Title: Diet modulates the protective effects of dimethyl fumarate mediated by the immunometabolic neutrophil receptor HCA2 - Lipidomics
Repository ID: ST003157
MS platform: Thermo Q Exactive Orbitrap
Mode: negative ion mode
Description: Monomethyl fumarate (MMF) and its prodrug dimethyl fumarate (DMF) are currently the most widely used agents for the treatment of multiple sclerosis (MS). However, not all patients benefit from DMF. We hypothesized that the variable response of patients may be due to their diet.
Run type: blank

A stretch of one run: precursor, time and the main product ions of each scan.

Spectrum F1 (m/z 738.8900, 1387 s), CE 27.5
91.976 (999), 548.191 (347), 112.987 (300), 117.154 (279)

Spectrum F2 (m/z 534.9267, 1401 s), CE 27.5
91.974 (999), 112.987 (531), 198.011 (435), 88.010 (410)

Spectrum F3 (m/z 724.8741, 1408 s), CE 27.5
91.975 (999), 112.987 (376), 248.960 (269), 424.907 (268), 203.988 (241), 203.842 (229)

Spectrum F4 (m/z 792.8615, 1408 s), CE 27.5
91.976 (999), 248.962 (626), 112.987 (545), 664.936 (317), 781.219 (303), 361.720 (282), 180.975 (265), 256.927 (241), 167.891 (240)

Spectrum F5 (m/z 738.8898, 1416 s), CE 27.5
91.973 (999), 638.581 (533), 112.988 (507), 321.947 (468), 180.845 (427)

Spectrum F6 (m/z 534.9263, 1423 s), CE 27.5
91.973 (999), 112.987 (785), 204.088 (463), 383.466 (448), 144.989 (429), 79.868 (390)

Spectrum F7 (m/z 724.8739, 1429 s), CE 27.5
91.978 (999), 112.987 (829), 248.961 (567), 91.971 (507), 703.433 (366), 300.066 (337), 175.911 (326), 191.130 (319), 276.264 (293), 61.009 (226)

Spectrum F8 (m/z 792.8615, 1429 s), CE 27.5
248.960 (999), 91.978 (830), 112.987 (682), 91.972 (443), 168.809 (331), 229.185 (329), 335.311 (310), 321.979 (305), 284.010 (295), 448.538 (285), 62.027 (267)

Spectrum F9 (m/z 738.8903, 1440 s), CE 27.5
91.973 (999), 91.979 (531), 443.285 (477), 609.050 (425), 101.961 (377), 167.032 (346), 170.043 (300)

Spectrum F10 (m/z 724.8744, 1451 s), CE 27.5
91.976 (999), 112.987 (520), 248.961 (323), 460.038 (301), 91.886 (278), 209.123 (235)

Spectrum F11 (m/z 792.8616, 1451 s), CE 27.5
91.975 (999), 248.960 (668), 112.987 (412), 180.974 (346), 619.578 (260), 60.925 (181)

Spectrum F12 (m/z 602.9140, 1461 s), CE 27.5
91.976 (999), 112.987 (571), 331.387 (282), 200.025 (265), 153.824 (260), 253.930 (257), 231.206 (254), 307.306 (248), 60.074 (224)

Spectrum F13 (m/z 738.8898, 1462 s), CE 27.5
91.977 (999), 207.283 (298), 120.770 (266), 112.987 (266), 149.640 (265), 55.708 (239), 66.674 (234)

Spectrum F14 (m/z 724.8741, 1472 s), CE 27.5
91.977 (999), 112.987 (526), 248.960 (395), 199.761 (312), 193.188 (308), 200.193 (301), 105.096 (292), 96.974 (288), 115.118 (286), 51.049 (270)

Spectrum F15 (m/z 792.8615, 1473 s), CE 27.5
91.977 (999), 248.960 (733), 112.987 (426), 244.043 (342), 180.974 (335), 623.626 (320), 432.803 (319), 698.903 (312), 206.910 (305), 416.115 (292), 156.150 (284)

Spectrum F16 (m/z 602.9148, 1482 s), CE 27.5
91.977 (999), 112.988 (799), 343.267 (379), 534.320 (330), 535.050 (330)

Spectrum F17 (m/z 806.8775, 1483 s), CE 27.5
112.987 (999), 91.979 (969), 248.961 (857), 91.973 (815), 465.441 (482), 127.003 (430), 267.234 (430), 326.106 (402), 85.070 (399), 68.948 (379), 57.053 (344)

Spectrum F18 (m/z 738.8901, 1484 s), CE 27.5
91.973 (999), 112.987 (457), 205.085 (323), 362.222 (315), 98.953 (260), 67.078 (255), 59.014 (243)

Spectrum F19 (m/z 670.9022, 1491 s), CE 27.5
91.973 (999), 112.987 (687), 91.979 (614), 627.012 (547), 578.611 (444), 384.464 (437), 133.037 (431), 449.925 (421), 285.221 (411)

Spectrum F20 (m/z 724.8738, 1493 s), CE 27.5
91.977 (999), 112.987 (682), 248.960 (544), 180.975 (449), 413.297 (319), 234.109 (308)

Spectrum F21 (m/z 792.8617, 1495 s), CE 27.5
112.987 (999), 248.962 (819), 91.979 (739), 91.973 (730), 657.473 (393), 649.157 (381), 180.975 (373), 117.889 (335), 707.246 (324), 56.967 (297), 133.821 (285), 58.999 (275)

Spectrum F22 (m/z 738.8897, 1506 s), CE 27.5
91.977 (999), 508.313 (334), 112.988 (319), 168.013 (270), 142.086 (263), 251.764 (255), 258.736 (253), 301.042 (245), 219.012 (230)

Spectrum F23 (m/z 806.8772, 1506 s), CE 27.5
91.976 (999), 102.015 (229), 301.190 (215), 112.987 (204), 118.990 (203)

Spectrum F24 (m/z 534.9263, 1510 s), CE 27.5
91.974 (999), 112.987 (469), 126.052 (389), 166.149 (377)

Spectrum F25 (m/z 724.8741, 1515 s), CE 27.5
112.987 (999), 91.972 (982), 91.978 (977), 248.962 (939), 180.974 (550), 294.677 (466), 147.189 (453), 276.273 (434), 90.912 (433), 265.210 (430)

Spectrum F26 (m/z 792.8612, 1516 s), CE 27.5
91.975 (999), 112.987 (638), 248.961 (450), 536.037 (259), 311.251 (249), 157.888 (238), 350.919 (232)

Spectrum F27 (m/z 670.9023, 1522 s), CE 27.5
91.974 (999), 397.190 (336), 297.293 (335), 96.082 (282), 89.098 (276)

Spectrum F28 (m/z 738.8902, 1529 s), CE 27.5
91.973 (999), 91.979 (944), 121.056 (647), 195.986 (590), 293.247 (584), 149.951 (508), 54.975 (438), 85.885 (425)

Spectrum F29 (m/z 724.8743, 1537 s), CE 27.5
91.974 (999), 248.962 (800), 112.987 (538), 662.972 (390), 679.426 (380), 296.839 (366), 114.942 (357), 325.838 (317), 552.683 (311), 71.088 (235)

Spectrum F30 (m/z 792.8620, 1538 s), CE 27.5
91.976 (999), 248.961 (817), 112.987 (752), 357.869 (352), 779.125 (274), 91.971 (236)
